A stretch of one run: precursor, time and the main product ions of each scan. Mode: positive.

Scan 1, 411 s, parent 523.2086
x=121.1014 y=999
x=149.0957 y=742
x=177.0530 y=449
x=311.1490 y=380
x=93.0684 y=375
x=167.1078 y=272
x=107.0855 y=262
x=293.1415 y=239
x=119.0857 y=169
x=149.0603 y=160
x=325.1369 y=157
x=127.0388 y=137
x=343.1389 y=135
x=122.1012 y=134
x=195.0674 y=115
x=315.1679 y=106
x=297.1495 y=102
x=125.0221 y=99

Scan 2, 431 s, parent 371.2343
x=319.2278 y=999
x=301.2150 y=877
x=107.0869 y=530
x=135.1175 y=369
x=109.0992 y=352
x=283.2052 y=337
x=337.2353 y=319
x=95.0869 y=308
x=121.1008 y=291
x=149.0942 y=282
x=173.1332 y=282
x=179.1071 y=261
x=119.0849 y=258
x=123.1142 y=256
x=133.1006 y=240
x=147.1157 y=235
x=161.0957 y=212
x=175.1435 y=209

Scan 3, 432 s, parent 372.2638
x=319.2288 y=999
x=301.2162 y=769
x=121.1009 y=528
x=337.2368 y=335
x=273.2187 y=305
x=283.2035 y=303
x=133.0981 y=283
x=81.0696 y=276
x=161.0944 y=257
x=95.0850 y=245
x=320.2297 y=242
x=107.0870 y=241
x=109.1008 y=228
x=125.0944 y=219
x=135.1145 y=192
x=163.1416 y=190
x=175.1466 y=188
x=111.0825 y=182

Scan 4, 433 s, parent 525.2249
x=121.1009 y=999
x=177.0534 y=678
x=169.1239 y=480
x=149.0951 y=370
x=179.0697 y=351
x=311.1538 y=234
x=331.1766 y=208
x=107.0848 y=195
x=167.1107 y=176
x=123.1160 y=172
x=293.1294 y=142
x=93.0695 y=130
x=197.0773 y=124
x=81.0711 y=122
x=150.0975 y=120
x=312.1481 y=116
x=345.1576 y=107
x=178.0581 y=93

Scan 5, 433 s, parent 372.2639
x=319.2276 y=999
x=301.2160 y=940
x=337.2372 y=608
x=283.2076 y=527
x=121.1002 y=479
x=355.2490 y=380
x=107.0853 y=372
x=307.2265 y=332
x=119.0843 y=329
x=320.2288 y=324
x=302.2160 y=323
x=133.1028 y=314
x=135.1161 y=298
x=149.1299 y=293
x=95.0860 y=291
x=109.1033 y=276
x=105.0717 y=266
x=255.2054 y=251

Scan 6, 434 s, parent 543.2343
x=169.1217 y=999
x=177.0536 y=747
x=331.1723 y=343
x=121.1014 y=342
x=123.1161 y=303
x=311.1467 y=245
x=149.0964 y=207
x=175.0349 y=176
x=167.1104 y=169
x=179.0685 y=165
x=170.1250 y=141
x=127.0367 y=138
x=151.1130 y=135
x=93.0700 y=123
x=81.0686 y=121
x=489.2151 y=120
x=197.0805 y=116
x=178.0578 y=110

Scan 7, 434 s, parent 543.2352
x=169.1219 y=999
x=177.0548 y=824
x=123.1156 y=381
x=121.0999 y=380
x=331.1744 y=288
x=149.0958 y=230
x=311.1488 y=183
x=175.0397 y=174
x=195.0620 y=153
x=179.0688 y=145
x=149.0583 y=134
x=170.1260 y=128
x=489.2087 y=128
x=81.0689 y=122
x=178.0596 y=113
x=93.0703 y=113
x=313.1666 y=102
x=167.1086 y=99

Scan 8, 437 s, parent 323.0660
x=305.0685 y=999
x=263.0536 y=789
x=262.0527 y=672
x=272.0328 y=500
x=277.0687 y=482
x=235.0613 y=393
x=163.0406 y=379
x=245.0411 y=377
x=244.0418 y=311
x=263.1021 y=280
x=290.0396 y=276
x=181.0115 y=266
x=306.0608 y=264
x=279.0870 y=238
x=231.0662 y=210
x=109.0612 y=198
x=291.0423 y=171
x=249.0843 y=167

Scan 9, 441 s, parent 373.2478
x=301.2146 y=999
x=107.0854 y=741
x=147.1148 y=546
x=319.2280 y=539
x=121.0998 y=466
x=95.0853 y=435
x=283.2011 y=377
x=81.0691 y=346
x=109.1006 y=325
x=135.1170 y=325
x=123.1157 y=304
x=149.1331 y=303
x=173.1310 y=291
x=119.0836 y=277
x=159.1146 y=258
x=163.1501 y=254
x=175.1454 y=246
x=199.1486 y=244

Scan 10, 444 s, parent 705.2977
x=333.0594 y=999
x=334.0662 y=199
x=355.2509 y=131
x=353.2327 y=64
x=337.2369 y=63
x=319.2292 y=62
x=335.0547 y=47
x=373.2542 y=41
x=333.2076 y=40
x=317.2047 y=38
x=374.2981 y=34
x=269.2290 y=34

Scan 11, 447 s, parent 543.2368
x=169.1224 y=999
x=123.1166 y=337
x=331.1772 y=335
x=177.0547 y=180
x=81.0678 y=96
x=313.1598 y=92
x=295.1510 y=77
x=187.1355 y=65
x=332.1732 y=64
x=151.1138 y=64
x=195.0616 y=58
x=127.0433 y=57
x=121.0978 y=57
x=170.1261 y=56
x=167.1050 y=55
x=149.0569 y=51
x=179.0697 y=50
x=124.1175 y=48

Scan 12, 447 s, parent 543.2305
x=169.1210 y=999
x=331.1748 y=415
x=123.1177 y=237
x=170.1238 y=167
x=177.0540 y=162
x=332.1829 y=97
x=313.1650 y=80
x=295.1547 y=71
x=187.1335 y=64
x=151.1112 y=52
x=195.0600 y=47
x=89.0608 y=45
x=149.0553 y=44
x=124.1164 y=38
x=490.2491 y=37
x=95.1028 y=37
x=97.1048 y=37
x=71.0475 y=36

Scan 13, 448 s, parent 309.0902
x=163.0385 y=999
x=135.0423 y=141
x=145.0299 y=106
x=164.0422 y=100
x=71.0925 y=62
x=233.1360 y=58
x=89.0366 y=57
x=147.0458 y=55
x=117.0337 y=51
x=181.0419 y=44

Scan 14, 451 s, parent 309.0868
x=163.0397 y=999
x=135.0418 y=235
x=164.0411 y=165
x=145.0300 y=133
x=164.0884 y=86
x=89.0367 y=54
x=117.0296 y=50
x=149.1036 y=47
x=121.0965 y=43
x=83.0470 y=42

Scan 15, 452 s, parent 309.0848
x=163.0403 y=999
x=145.0265 y=190
x=164.0380 y=148
x=135.0415 y=135
x=117.0403 y=52
x=83.0666 y=46
x=136.0543 y=42
x=83.0471 y=41
x=123.0878 y=41

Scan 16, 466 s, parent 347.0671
x=332.0508 y=999
x=314.0403 y=770
x=286.0477 y=610
x=258.0460 y=145
x=287.0488 y=132
x=333.0524 y=110
x=315.0467 y=97
x=331.0362 y=81
x=303.0548 y=67
x=286.1565 y=51

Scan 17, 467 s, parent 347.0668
x=332.0528 y=999
x=314.0411 y=727
x=286.0453 y=521
x=333.0534 y=243
x=258.0495 y=186
x=315.0463 y=146
x=331.0432 y=114
x=287.0549 y=86
x=259.0598 y=55
x=317.0789 y=49
x=334.0693 y=46
x=279.0562 y=41
x=316.0744 y=36
x=204.1354 y=35
x=161.0914 y=34
x=289.0919 y=32
x=297.0521 y=31

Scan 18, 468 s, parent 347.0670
x=332.0536 y=999
x=314.0389 y=615
x=286.0484 y=462
x=333.0573 y=158
x=258.0520 y=144
x=287.0488 y=98
x=315.0492 y=89
x=331.0536 y=67
x=259.0541 y=50
x=302.0412 y=39
x=297.0289 y=37
x=137.0240 y=34
x=334.0694 y=30
x=303.0511 y=30
x=177.0278 y=26
x=317.0245 y=26
x=259.1559 y=24
x=137.0730 y=21

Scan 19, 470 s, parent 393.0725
x=375.0708 y=999
x=361.0606 y=330
x=347.0737 y=190
x=360.0505 y=147
x=315.0530 y=140
x=376.0782 y=133
x=343.0402 y=113
x=163.0346 y=81
x=362.0948 y=76
x=312.0265 y=64
x=261.0629 y=63
x=360.1799 y=62
x=272.0527 y=59
x=164.0325 y=58
x=289.0825 y=55
x=312.0771 y=54
x=317.0594 y=52

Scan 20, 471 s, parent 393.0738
x=375.0718 y=999
x=361.0576 y=176
x=315.0542 y=174
x=347.0748 y=144
x=360.0513 y=137
x=376.0748 y=106
x=167.0331 y=101
x=163.0374 y=96
x=362.0563 y=92
x=343.0485 y=90
x=333.0556 y=77
x=300.0406 y=72
x=317.0733 y=71
x=272.0260 y=70
x=312.0109 y=70
x=302.0424 y=63
x=213.0651 y=62
x=345.0478 y=62

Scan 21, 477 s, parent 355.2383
x=95.0850 y=999
x=109.1011 y=731
x=93.0695 y=729
x=107.0851 y=722
x=147.1164 y=649
x=301.2157 y=643
x=121.1024 y=639
x=133.0998 y=593
x=81.0707 y=570
x=145.1008 y=508
x=119.0839 y=506
x=161.1297 y=490
x=173.1319 y=438
x=163.1467 y=418
x=135.1150 y=407
x=175.1456 y=404
x=231.1350 y=401
x=171.1178 y=391

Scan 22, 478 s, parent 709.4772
x=355.2459 y=999
x=337.2368 y=826
x=319.2242 y=281
x=356.2512 y=200
x=338.2387 y=194
x=301.2161 y=84
x=320.2245 y=56
x=302.2190 y=32
x=357.2540 y=29
x=283.2068 y=28
x=339.2380 y=26
x=255.2083 y=19
x=355.3947 y=18
x=289.2173 y=18
x=371.2470 y=18
x=273.2164 y=15
x=355.4408 y=13
x=175.1416 y=12

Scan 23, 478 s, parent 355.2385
x=93.0698 y=999
x=95.0849 y=958
x=109.1007 y=873
x=107.0853 y=864
x=81.0686 y=717
x=147.1159 y=699
x=121.1012 y=641
x=133.1005 y=603
x=301.2169 y=576
x=199.1483 y=571
x=159.1172 y=545
x=119.0852 y=526
x=123.1163 y=472
x=135.1150 y=454
x=161.1326 y=411
x=105.0703 y=365
x=319.2251 y=363
x=255.2083 y=362

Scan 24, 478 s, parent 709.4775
x=355.2466 y=999
x=337.2367 y=873
x=319.2263 y=247
x=356.2505 y=185
x=338.2402 y=184
x=301.2136 y=114
x=320.2285 y=49
x=339.2378 y=24
x=357.2555 y=24
x=302.2208 y=22
x=273.2195 y=19
x=289.2123 y=16
x=371.2501 y=10

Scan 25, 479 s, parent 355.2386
x=95.0857 y=999
x=93.0695 y=864
x=109.1005 y=832
x=107.0851 y=831
x=81.0697 y=756
x=147.1161 y=659
x=121.1012 y=598
x=301.2160 y=574
x=161.1320 y=527
x=133.1006 y=525
x=123.1164 y=452
x=173.1333 y=447
x=119.0855 y=427
x=231.1358 y=420
x=135.1154 y=417
x=159.1168 y=401
x=145.1012 y=398
x=105.0693 y=366

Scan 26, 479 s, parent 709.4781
x=355.2470 y=999
x=337.2371 y=836
x=319.2267 y=234
x=356.2511 y=216
x=338.2410 y=154
x=301.2157 y=104
x=320.2269 y=54
x=302.2197 y=20
x=357.2547 y=19
x=339.2390 y=17
x=255.2110 y=16
x=273.2235 y=14
x=289.2173 y=13
x=249.1443 y=13

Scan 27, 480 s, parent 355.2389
x=95.0846 y=999
x=93.0696 y=880
x=107.0858 y=752
x=109.1005 y=739
x=147.1160 y=674
x=121.1003 y=613
x=81.0694 y=597
x=133.1005 y=516
x=301.2176 y=514
x=119.0848 y=457
x=105.0698 y=446
x=123.1161 y=443
x=135.1155 y=440
x=199.1477 y=406
x=163.1465 y=401
x=161.1307 y=392
x=159.1151 y=378
x=173.1302 y=375

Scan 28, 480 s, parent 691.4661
x=337.2363 y=999
x=355.2451 y=499
x=338.2430 y=170
x=319.2235 y=169
x=356.2532 y=113
x=301.2148 y=109
x=320.2281 y=61
x=339.2372 y=29
x=302.2175 y=28
x=273.2498 y=26
x=339.2851 y=18
x=317.2167 y=14
x=321.2372 y=12
x=283.2061 y=12
x=289.2273 y=11
x=223.1375 y=11

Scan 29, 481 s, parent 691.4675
x=337.2387 y=999
x=355.2463 y=606
x=338.2382 y=231
x=319.2294 y=211
x=356.2526 y=123
x=301.2153 y=98
x=320.2280 y=70
x=339.2368 y=31
x=255.2057 y=22
x=302.2206 y=21
x=317.2154 y=19
x=95.0797 y=15
x=337.3598 y=15
x=292.2172 y=14
x=357.2391 y=14
x=273.2233 y=13
x=338.3905 y=12
x=123.1075 y=12

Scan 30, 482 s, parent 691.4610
x=337.2365 y=999
x=355.2458 y=473
x=319.2265 y=283
x=338.2404 y=204
x=356.2502 y=156
x=320.2276 y=109
x=301.2169 y=104
x=338.2843 y=98
x=283.2029 y=36
x=353.2337 y=36
x=265.1881 y=34
x=317.2096 y=33
x=440.5374 y=33
x=438.0557 y=32
x=302.2269 y=28
x=339.2492 y=27
x=124.1465 y=26
x=321.2529 y=24

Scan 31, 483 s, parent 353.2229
x=95.0849 y=999
x=109.1010 y=916
x=107.0851 y=785
x=147.1152 y=780
x=81.0696 y=722
x=93.0686 y=716
x=119.0852 y=630
x=301.2169 y=543
x=123.1152 y=535
x=145.0999 y=495
x=121.1026 y=482
x=69.0688 y=472
x=133.1014 y=449
x=149.1310 y=442
x=135.1162 y=439
x=159.1163 y=425
x=245.1503 y=409
x=161.1320 y=406

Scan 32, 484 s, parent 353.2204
x=95.0849 y=999
x=93.0700 y=873
x=107.0851 y=814
x=121.1002 y=781
x=147.1172 y=719
x=109.1001 y=664
x=81.0690 y=592
x=149.1289 y=526
x=119.0861 y=496
x=133.1017 y=481
x=163.1454 y=455
x=161.1307 y=450
x=301.2159 y=440
x=159.1194 y=423
x=135.1154 y=415
x=173.1333 y=397
x=145.1041 y=383
x=123.1165 y=370

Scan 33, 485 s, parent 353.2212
x=95.0851 y=999
x=147.1150 y=645
x=107.0863 y=624
x=133.1001 y=621
x=301.2162 y=614
x=93.0690 y=585
x=109.1010 y=582
x=121.0993 y=531
x=119.0840 y=519
x=81.0702 y=479
x=123.1166 y=399
x=199.1451 y=339
x=159.1167 y=328
x=255.2111 y=324
x=319.2323 y=320
x=135.1135 y=318
x=245.1517 y=290
x=145.1017 y=286

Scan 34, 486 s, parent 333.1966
x=93.0689 y=999
x=81.0696 y=628
x=119.0849 y=526
x=145.1004 y=520
x=105.0687 y=510
x=107.0855 y=469
x=159.1164 y=428
x=91.0539 y=427
x=133.1003 y=400
x=95.0846 y=389
x=147.1133 y=357
x=151.0740 y=350
x=69.0704 y=331
x=97.0647 y=325
x=171.1134 y=323
x=121.1008 y=284
x=131.0862 y=275
x=195.1160 y=265

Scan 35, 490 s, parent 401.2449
x=315.1946 y=999
x=333.2052 y=862
x=287.2007 y=846
x=269.1896 y=440
x=297.1820 y=415
x=107.0858 y=379
x=151.0759 y=312
x=163.1087 y=300
x=173.1328 y=290
x=288.1995 y=258
x=135.1147 y=253
x=334.2108 y=237
x=179.0703 y=234
x=147.1167 y=224
x=316.2010 y=217
x=95.0861 y=212
x=251.1767 y=209
x=163.1495 y=196

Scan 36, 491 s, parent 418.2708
x=333.2029 y=999
x=315.1927 y=816
x=287.1985 y=453
x=351.2150 y=291
x=269.1923 y=285
x=297.1846 y=270
x=334.2134 y=270
x=365.2349 y=209
x=107.0869 y=199
x=347.2226 y=196
x=123.0771 y=156
x=316.1964 y=150
x=305.2104 y=141
x=173.1320 y=137
x=147.1213 y=106
x=179.0700 y=105
x=269.1327 y=104
x=351.2803 y=104

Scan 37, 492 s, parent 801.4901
x=401.2529 y=999
x=383.2407 y=316
x=402.2543 y=269
x=351.2178 y=183
x=365.2318 y=140
x=333.1994 y=114
x=384.2472 y=88
x=403.2643 y=55
x=352.2235 y=27
x=385.2486 y=26
x=366.2425 y=24
x=315.2176 y=20
x=401.3941 y=20
x=334.2084 y=20
x=347.2316 y=20
x=695.7231 y=16
x=251.1654 y=14
x=326.2570 y=13

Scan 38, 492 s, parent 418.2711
x=333.2044 y=999
x=315.1938 y=787
x=287.1986 y=443
x=297.1846 y=276
x=351.2165 y=259
x=347.2178 y=244
x=365.2317 y=223
x=316.1941 y=210
x=334.2079 y=198
x=269.1894 y=193
x=288.2049 y=149
x=163.1476 y=141
x=163.1081 y=139
x=123.0791 y=134
x=289.2153 y=134
x=197.0827 y=130
x=251.1752 y=124
x=107.0860 y=119

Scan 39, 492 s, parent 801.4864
x=401.2524 y=999
x=383.2422 y=300
x=402.2562 y=215
x=351.2137 y=203
x=365.2314 y=121
x=384.2448 y=87
x=333.2087 y=82
x=352.2169 y=42
x=334.2147 y=36
x=309.0897 y=30
x=403.2559 y=27
x=366.2438 y=22
x=347.2255 y=20
x=315.2013 y=16
x=401.1198 y=16
x=710.4260 y=13
x=369.2451 y=12
x=351.3730 y=12

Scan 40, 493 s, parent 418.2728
x=333.2048 y=999
x=315.1950 y=768
x=287.2033 y=443
x=347.2226 y=316
x=334.2096 y=263
x=297.1875 y=250
x=351.2128 y=218
x=365.2283 y=205
x=269.1873 y=154
x=305.2149 y=147
x=251.1776 y=145
x=107.0869 y=139
x=123.0802 y=136
x=137.1292 y=134
x=151.0740 y=131
x=179.1017 y=119
x=215.0905 y=104
x=316.1934 y=103

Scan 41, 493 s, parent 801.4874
x=401.2534 y=999
x=383.2469 y=283
x=402.2564 y=225
x=351.2186 y=190
x=365.2307 y=149
x=333.2052 y=103
x=384.2541 y=89
x=366.2374 y=43
x=352.2231 y=36
x=403.2651 y=29
x=305.2104 y=27
x=334.2014 y=25
x=315.1965 y=24
x=347.2182 y=23
x=369.2315 y=23
x=404.2638 y=22
x=309.1032 y=17
x=403.3342 y=16

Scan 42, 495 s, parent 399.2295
x=315.1961 y=999
x=287.2010 y=935
x=125.0949 y=690
x=107.0847 y=648
x=333.2051 y=638
x=143.1043 y=569
x=297.1854 y=416
x=151.0723 y=403
x=179.0687 y=343
x=269.1926 y=330
x=347.2220 y=295
x=97.1007 y=282
x=151.1093 y=278
x=121.1015 y=274
x=241.1936 y=267
x=133.0989 y=261
x=123.0807 y=253
x=137.1337 y=251

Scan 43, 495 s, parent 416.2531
x=125.0953 y=999
x=143.1062 y=985
x=333.2037 y=419
x=315.1959 y=319
x=287.1934 y=229
x=107.0866 y=178
x=81.0685 y=160
x=297.1844 y=155
x=97.0993 y=123
x=331.1872 y=122
x=144.1096 y=120
x=137.1322 y=118
x=207.1056 y=113
x=179.1059 y=110
x=123.0766 y=100
x=123.1129 y=98
x=347.2150 y=96
x=351.2397 y=92

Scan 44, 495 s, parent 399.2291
x=125.0972 y=999
x=107.0859 y=928
x=143.1061 y=869
x=123.1160 y=566
x=287.1999 y=562
x=333.2060 y=446
x=81.0682 y=420
x=97.1007 y=399
x=315.1960 y=374
x=151.1123 y=274
x=269.1919 y=265
x=133.1008 y=252
x=163.1099 y=244
x=181.0855 y=221
x=297.1816 y=212
x=135.1174 y=198
x=169.1186 y=198
x=179.1029 y=198

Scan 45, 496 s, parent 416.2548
x=143.1059 y=999
x=125.0953 y=876
x=107.0845 y=256
x=97.0996 y=218
x=207.0981 y=107
x=333.2082 y=106
x=287.1956 y=99
x=315.2076 y=89
x=123.1159 y=76
x=313.1762 y=75
x=331.1969 y=75
x=181.0822 y=60
x=81.0710 y=58
x=126.1011 y=58
x=144.1143 y=56
x=99.0819 y=53
x=151.0769 y=52
x=79.0502 y=51

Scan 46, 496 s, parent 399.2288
x=125.0959 y=999
x=143.1067 y=753
x=107.0849 y=598
x=123.1176 y=306
x=97.1007 y=268
x=81.0687 y=205
x=287.2009 y=188
x=333.2059 y=182
x=121.0642 y=149
x=149.0936 y=124
x=315.1974 y=120
x=285.1841 y=118
x=93.0681 y=114
x=269.1883 y=113
x=133.1007 y=113
x=331.1960 y=100
x=121.1042 y=93
x=163.1110 y=92

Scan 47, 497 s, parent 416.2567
x=125.0958 y=999
x=143.1065 y=916
x=107.0863 y=210
x=97.1024 y=169
x=81.0678 y=116
x=207.0986 y=105
x=144.1079 y=93
x=126.0989 y=89
x=179.1049 y=69
x=333.2034 y=66
x=331.1826 y=64
x=315.1847 y=61
x=291.1678 y=56
x=313.1797 y=50
x=273.1519 y=47
x=303.1910 y=44
x=239.1310 y=41
x=287.2080 y=41

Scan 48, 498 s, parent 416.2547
x=143.1055 y=999
x=125.0958 y=803
x=107.0867 y=257
x=97.1008 y=118
x=144.1078 y=94
x=99.0791 y=58
x=81.0697 y=57
x=273.1454 y=56
x=245.1477 y=56
x=126.0984 y=55
x=207.1018 y=55
x=331.1775 y=54
x=179.1049 y=53
x=291.1624 y=52
x=169.1215 y=50
x=91.0540 y=48
x=285.1819 y=44
x=145.1057 y=42

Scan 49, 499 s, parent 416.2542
x=143.1048 y=999
x=125.0954 y=879
x=107.0854 y=202
x=97.1021 y=132
x=126.0988 y=108
x=207.1030 y=104
x=81.0675 y=94
x=144.1075 y=84
x=179.1015 y=66
x=273.1505 y=57
x=145.1004 y=47
x=123.1161 y=44
x=161.0867 y=44
x=108.0867 y=44
x=173.1403 y=43
x=291.1565 y=42
x=315.1905 y=37
x=185.1341 y=37

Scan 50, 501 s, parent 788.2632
x=293.1024 y=999
x=275.0892 y=432
x=294.1080 y=262
x=276.0887 y=136
x=147.0455 y=78

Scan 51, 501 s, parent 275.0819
x=147.0440 y=999
x=119.0462 y=266
x=148.0494 y=126
x=91.0523 y=73
x=120.0535 y=49

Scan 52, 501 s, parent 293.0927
x=147.0439 y=999
x=119.0491 y=128
x=148.0484 y=102
x=91.0543 y=38
x=107.0470 y=17
x=83.0474 y=16
x=111.0427 y=14

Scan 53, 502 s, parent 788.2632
x=293.1020 y=999
x=275.0929 y=234
x=294.1056 y=107
x=147.0432 y=51
x=276.0903 y=47
x=759.3456 y=35
x=202.0911 y=31
x=295.1569 y=25
x=315.2243 y=23

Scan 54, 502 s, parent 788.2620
x=293.0999 y=999
x=275.0901 y=411
x=294.1052 y=218
x=276.0943 y=108
x=147.0409 y=86
x=295.1229 y=50
x=383.2747 y=40
x=201.0596 y=36
x=200.1337 y=34
x=277.0757 y=31

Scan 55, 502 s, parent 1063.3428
x=293.1048 y=999
x=294.1039 y=148
x=275.0958 y=140
x=276.0976 y=43
x=295.1094 y=37
x=91.0484 y=34

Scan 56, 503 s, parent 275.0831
x=147.0430 y=999
x=119.0476 y=203
x=148.0465 y=146
x=91.0560 y=71
x=119.0804 y=32

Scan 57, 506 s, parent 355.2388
x=95.0842 y=999
x=93.0713 y=752
x=121.1013 y=604
x=107.0835 y=596
x=81.0702 y=578
x=109.1025 y=552
x=147.1164 y=520
x=159.1174 y=471
x=123.1180 y=440
x=319.2248 y=416
x=301.2195 y=397
x=119.0867 y=375
x=199.1446 y=327
x=133.1000 y=324
x=231.1381 y=317
x=175.1473 y=312
x=149.1307 y=310
x=83.0843 y=309

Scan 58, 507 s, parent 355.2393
x=95.0852 y=999
x=109.1006 y=982
x=301.2154 y=879
x=81.0697 y=775
x=93.0689 y=743
x=107.0858 y=711
x=121.1011 y=711
x=147.1167 y=635
x=123.1157 y=548
x=133.0984 y=535
x=149.1311 y=525
x=119.0859 y=467
x=135.1175 y=408
x=83.0849 y=387
x=173.1323 y=387
x=161.1335 y=380
x=255.2075 y=360
x=145.1004 y=352

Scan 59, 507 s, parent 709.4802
x=337.2374 y=999
x=355.2473 y=615
x=338.2412 y=212
x=319.2279 y=167
x=356.2513 y=111
x=357.2600 y=40
x=320.2319 y=38
x=301.2165 y=38
x=339.2438 y=21
x=289.2220 y=11
x=337.4098 y=10

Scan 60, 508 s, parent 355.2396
x=95.0854 y=999
x=93.0697 y=828
x=107.0843 y=819
x=81.0692 y=795
x=109.1009 y=738
x=147.1160 y=632
x=301.2180 y=574
x=121.1007 y=536
x=133.1009 y=489
x=123.1162 y=475
x=161.1317 y=472
x=105.0699 y=437
x=149.1325 y=416
x=119.0860 y=405
x=319.2268 y=369
x=135.1160 y=365
x=231.1372 y=362
x=163.1503 y=342

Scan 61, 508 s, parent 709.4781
x=337.2372 y=999
x=355.2476 y=599
x=338.2404 y=208
x=319.2262 y=143
x=356.2517 y=133
x=320.2299 y=38
x=301.2150 y=28
x=339.2461 y=20
x=357.2592 y=15

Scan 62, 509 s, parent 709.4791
x=337.2371 y=999
x=355.2481 y=634
x=338.2404 y=213
x=356.2518 y=141
x=319.2274 y=139
x=320.2323 y=35
x=339.2415 y=30
x=301.2143 y=25
x=357.2581 y=16

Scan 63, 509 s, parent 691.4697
x=337.2370 y=999
x=355.2505 y=277
x=338.2436 y=265
x=319.2312 y=160
x=356.2515 y=71
x=355.3164 y=66
x=301.2193 y=45
x=320.2279 y=44
x=498.2458 y=32
x=305.2132 y=29
x=271.2060 y=28

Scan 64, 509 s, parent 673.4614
x=337.2400 y=999
x=338.2435 y=294
x=319.2255 y=222
x=255.2122 y=85
x=301.2133 y=64
x=171.1315 y=57
x=299.1563 y=57
x=320.2540 y=53
x=339.2392 y=52

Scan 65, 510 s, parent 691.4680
x=337.2379 y=999
x=338.2375 y=307
x=319.2239 y=217
x=355.2494 y=187
x=356.2542 y=76
x=301.2078 y=69
x=169.1205 y=60
x=320.2282 y=57
x=339.2414 y=41
x=319.3218 y=32
x=477.2029 y=31
x=292.2830 y=26
x=379.2746 y=26

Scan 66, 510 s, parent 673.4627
x=337.2350 y=999
x=338.2471 y=221
x=319.2305 y=167
x=320.2407 y=70
x=301.2269 y=63
x=346.2283 y=54

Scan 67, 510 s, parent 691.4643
x=337.2367 y=999
x=355.2509 y=315
x=338.2407 y=231
x=319.2239 y=204
x=356.2468 y=74
x=339.2466 y=43
x=335.2234 y=42
x=357.2511 y=42
x=339.2930 y=37
x=256.2048 y=29
x=302.2168 y=29

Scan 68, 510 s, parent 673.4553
x=337.2375 y=999
x=338.2357 y=217
x=319.2291 y=185
x=337.3326 y=80
x=463.7827 y=77
x=535.8685 y=50

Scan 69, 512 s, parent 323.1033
x=177.0538 y=999
x=145.0272 y=286
x=178.0566 y=118
x=83.0509 y=34
x=117.0348 y=34
x=146.0336 y=25
x=149.0542 y=24
x=137.0614 y=23
x=163.0361 y=20
x=111.0434 y=16
x=305.0822 y=14
x=175.0920 y=14
x=179.0599 y=12

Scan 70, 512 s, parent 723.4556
x=337.2361 y=999
x=355.2506 y=728
x=338.2399 y=238
x=319.2287 y=173
x=356.2562 y=115
x=387.2299 y=89
x=319.2815 y=69
x=351.2145 y=69
x=707.2802 y=62
x=333.2099 y=55
x=195.0779 y=49
x=352.2808 y=46
x=320.2214 y=43
x=357.2448 y=41
x=291.2310 y=40
x=377.0729 y=39

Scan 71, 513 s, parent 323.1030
x=177.0539 y=999
x=145.0282 y=271
x=178.0603 y=101
x=117.0334 y=49
x=146.0336 y=45
x=83.0473 y=25
x=163.0366 y=19
x=149.0617 y=18
x=179.0669 y=18
x=111.0437 y=16
x=137.0658 y=15
x=134.0301 y=15
x=231.0620 y=14
x=85.0311 y=12
x=89.0413 y=11
x=161.1437 y=10
x=165.1389 y=10
x=247.0537 y=10

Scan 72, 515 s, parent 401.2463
x=315.1937 y=999
x=347.2219 y=887
x=287.1988 y=747
x=333.2054 y=348
x=151.0736 y=346
x=269.1881 y=292
x=107.0853 y=286
x=135.1178 y=278
x=348.2199 y=278
x=297.1905 y=262
x=329.2061 y=250
x=123.0789 y=223
x=123.1158 y=198
x=179.0748 y=194
x=251.1848 y=190
x=109.1017 y=177
x=145.1020 y=166
x=298.1842 y=164

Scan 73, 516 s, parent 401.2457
x=315.1938 y=999
x=347.2201 y=846
x=287.1992 y=829
x=107.0844 y=512
x=333.2064 y=505
x=297.1822 y=447
x=269.1860 y=385
x=329.2143 y=300
x=135.1156 y=300
x=173.1348 y=269
x=121.0986 y=259
x=179.0683 y=254
x=241.1921 y=241
x=151.0766 y=235
x=123.1160 y=220
x=288.2024 y=213
x=316.1961 y=209
x=251.1750 y=207

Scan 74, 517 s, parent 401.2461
x=287.1973 y=999
x=347.2208 y=843
x=315.1945 y=832
x=333.2063 y=830
x=269.1898 y=542
x=107.0840 y=449
x=297.1803 y=424
x=288.2019 y=332
x=123.0783 y=330
x=329.2095 y=300
x=179.0704 y=294
x=95.0862 y=280
x=121.1025 y=273
x=251.1816 y=262
x=135.1143 y=257
x=123.1155 y=249
x=165.0923 y=241
x=316.2036 y=229

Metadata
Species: Eremophila abietina
Mass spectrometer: micrOTOF-Q II
Preparation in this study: Leaf material extracted (weight normalised), 50% acetonitrile extract, LC-MS/MS on micrOTOF-Q II, used for feature-based molecular networking.
Setting: eremean
Phylogenetic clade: h11
Material: leaf extract
Study: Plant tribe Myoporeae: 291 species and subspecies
